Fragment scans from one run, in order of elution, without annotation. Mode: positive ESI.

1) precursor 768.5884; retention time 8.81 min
# mz,Abund
86.0964,38
124.9985,31
146.9832,91
168.0772,72
184.0734,999
185.0774,68
563.5386,35
565.5374,35
585.5225,28
597.4850,25
627.5374,24
709.5134,237
710.5099,83
711.5225,29
766.5705,35
768.5858,149

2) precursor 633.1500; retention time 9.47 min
# mz,Abund
73.0480,15
223.0642,62
224.0652,39
225.0438,35
225.0626,48
227.0379,23
266.9979,18
268.9954,17
283.0467,14
285.0109,51
286.0122,32
287.0079,44
288.0065,16
299.0620,44
300.0647,25
301.0602,59
355.0703,71
356.0688,64
357.0686,159
358.0685,35
359.0328,27
360.0284,35
361.0227,26
371.1054,14
372.0970,15
373.0986,43
431.0889,18
633.1504,999

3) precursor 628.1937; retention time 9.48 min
# mz,Abund
149.0450,66
207.0308,48
223.0634,525
224.0646,126
225.0435,195
267.0000,100
281.0507,130
282.0518,44
285.0096,293
286.0107,68
287.0098,51
297.0836,75
299.0615,434
300.0603,129
301.0621,89
341.0199,65
342.0182,36
355.0696,999
356.0708,350
357.0664,176
359.0291,232
360.0301,82
361.0298,42
371.1018,192
372.1037,62
373.0874,75
429.0887,97
430.0904,34

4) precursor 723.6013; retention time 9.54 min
# mz,Abund
184.0737,226
185.0764,18
720.5900,17
721.5969,11
723.6006,999

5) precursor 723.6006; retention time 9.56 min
# mz,Abund
125.0008,25
184.0735,892
185.0776,45
720.5906,81
721.6013,39
723.6002,999

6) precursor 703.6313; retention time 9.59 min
# mz,Abund
95.0861,14
184.0733,153
185.0752,12
313.2741,137
314.2813,18
339.2950,13
384.3255,122
385.3271,27
392.3006,20
401.3538,35
402.3551,20
419.2548,18
563.5434,20
565.5573,47
603.5312,36
604.5338,29
665.5974,39
666.6060,20
703.6339,999

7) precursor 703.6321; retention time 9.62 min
# mz,Abund
105.0710,58
135.1150,62
155.0071,61
184.0739,825
239.2381,68
282.2783,95
307.2992,58
313.2737,606
314.2737,132
384.3268,229
385.3298,147
392.2925,87
400.3272,54
401.3503,124
419.2496,60
565.5545,127
603.5389,167
604.5347,60
665.5978,108
682.6086,75
703.6324,999

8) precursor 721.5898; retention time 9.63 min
# mz,Abund
168.0782,54
184.0734,999
185.0770,69
307.2960,26
313.2745,31
314.2798,24
327.2879,150
328.2945,50
392.2932,22
575.5012,51
576.5059,88
577.5117,363
578.5178,33
599.5005,34
621.4883,43
719.4609,29
721.5874,212

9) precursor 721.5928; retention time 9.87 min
# mz,Abund
168.0770,52
184.0733,999
185.0752,67
307.2992,25
313.2743,53
327.2905,171
328.2941,60
575.5002,21
576.5068,31
577.5093,134
578.5091,23
579.5374,34
599.5127,35
621.4838,51
622.4890,22
623.5039,21
719.4610,31
721.5847,39

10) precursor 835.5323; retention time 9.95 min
# mz,Abund
95.0868,22
123.1157,27
184.0730,649
185.0777,49
239.2370,34
263.2353,38
313.2724,43
575.5027,999
576.5067,438
577.5076,77
648.5990,20

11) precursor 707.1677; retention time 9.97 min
# mz,Abund
184.0740,63
223.0634,65
224.0641,20
225.0588,29
281.0521,17
285.0094,36
286.0106,19
287.0110,27
299.0607,63
301.0584,64
302.0585,17
313.2722,46
314.2780,20
355.0706,112
356.0705,82
357.0661,116
358.0679,36
359.0258,20
360.0267,29
361.0263,39
371.0995,30
372.0989,18
373.0951,40
429.0886,20
431.0900,54
565.5583,31
566.5573,19
707.1674,999

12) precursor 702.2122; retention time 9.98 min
# mz,Abund
149.0443,92
167.0533,47
184.0728,53
223.0629,411
224.0640,51
225.0441,183
267.0015,59
281.0529,115
285.0109,261
286.0108,88
287.0093,47
297.0832,85
299.0616,369
300.0624,174
313.2722,99
341.0179,135
355.0698,999
356.0719,321
357.0698,216
359.0285,375
360.0275,166
361.0255,48
371.1000,275
372.1018,94
373.0931,59
429.0875,171
430.0891,50
445.1190,63

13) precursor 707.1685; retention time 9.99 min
# mz,Abund
73.0486,39
184.0743,201
185.0739,33
207.0311,35
223.0617,86
225.0397,66
281.0524,38
282.2808,36
283.0495,41
285.0116,53
299.0624,74
300.0652,68
301.0589,44
313.2724,243
314.2768,53
344.0173,37
355.0726,130
356.0721,69
357.0687,155
358.0740,38
359.0375,41
359.0601,50
360.0287,41
361.0289,76
565.5571,130
606.5526,34
704.6110,51
707.1670,999

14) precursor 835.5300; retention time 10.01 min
# mz,Abund
95.0867,21
109.1020,21
184.0734,545
239.2384,35
263.2363,52
313.2776,21
575.5032,999
576.5064,426
577.5143,73
578.5154,21
647.6000,22

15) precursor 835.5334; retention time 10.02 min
# mz,Abund
109.1011,27
184.0733,526
185.0753,40
239.2384,44
263.2377,33
313.2761,37
337.2724,30
575.5029,999
576.5087,452
577.5104,97
647.5925,34

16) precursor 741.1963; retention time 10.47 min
# mz,Abund
149.0446,152
167.0549,106
168.0785,140
184.0737,999
221.0856,80
225.0483,71
239.0934,101
281.0500,170
285.0100,58
299.0624,424
300.0676,95
301.0604,59
341.0190,73
344.9816,71
355.0726,86
356.0770,64
359.0285,250
360.0262,64
361.0352,77
415.0350,91
429.0954,50
573.4909,76
597.4904,76
598.4878,54
601.5174,521
602.5215,169
603.5220,61
605.5485,167

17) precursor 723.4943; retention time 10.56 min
# mz,Abund
120.9668,54
135.1180,66
184.0738,999
185.0757,138
261.2217,60
317.2539,61
337.2717,66
495.2752,60
597.4872,643
598.4911,333
599.5010,64
600.5038,52
622.4796,67
623.4973,55
625.5244,80
720.4716,61
720.5870,93
721.4717,58
721.5955,73

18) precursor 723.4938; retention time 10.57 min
# mz,Abund
109.1001,73
120.9651,70
145.1014,76
184.0734,999
185.0784,69
337.2758,69
597.4885,747
598.4882,370
599.4937,81
600.5031,54
603.5507,68
720.5874,117
721.5861,57

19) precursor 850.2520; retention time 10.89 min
# mz,Abund
149.0453,76
223.0642,310
224.0644,69
225.0452,73
239.0972,58
266.9996,68
281.0503,134
285.0079,140
286.0093,54
297.0798,104
299.0620,411
300.0602,121
301.0648,57
341.0192,95
355.0702,999
356.0703,397
357.0664,225
359.0282,306
360.0287,136
361.0281,78
371.1004,380
372.1034,151
373.0929,95
429.0882,260
430.0918,121
431.0887,73
445.1214,135
446.1242,62

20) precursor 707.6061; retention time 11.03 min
# mz,Abund
704.5916,19
705.5118,24
705.5917,25
707.6056,999

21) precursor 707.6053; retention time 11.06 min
# mz,Abund
203.0509,79
705.5048,47
705.5864,135
707.6050,999

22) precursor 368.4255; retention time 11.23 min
# mz,Abund
324.3244,166
368.4252,999

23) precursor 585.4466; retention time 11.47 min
# mz,Abund
181.0858,43
529.3807,75
558.0165,69
583.4711,56
585.4485,999

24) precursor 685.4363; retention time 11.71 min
# mz,Abund
685.4363,999

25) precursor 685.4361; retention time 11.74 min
# mz,Abund
685.4354,999

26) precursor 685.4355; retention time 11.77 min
# mz,Abund
685.4355,999

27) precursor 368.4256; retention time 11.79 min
# mz,Abund
87.9787,48
324.3263,140
368.4269,999

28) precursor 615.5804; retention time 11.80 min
# mz,Abund
615.5812,999

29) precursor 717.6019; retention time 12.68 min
# mz,Abund
439.3810,97
461.3763,54
467.4081,58
523.4573,59
717.5998,999

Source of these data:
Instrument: maXis
Run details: method: C18 UHPLC, positive mode, maXis Impact; run type: blank
Data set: GFOP - Food - plate25 complex mixed
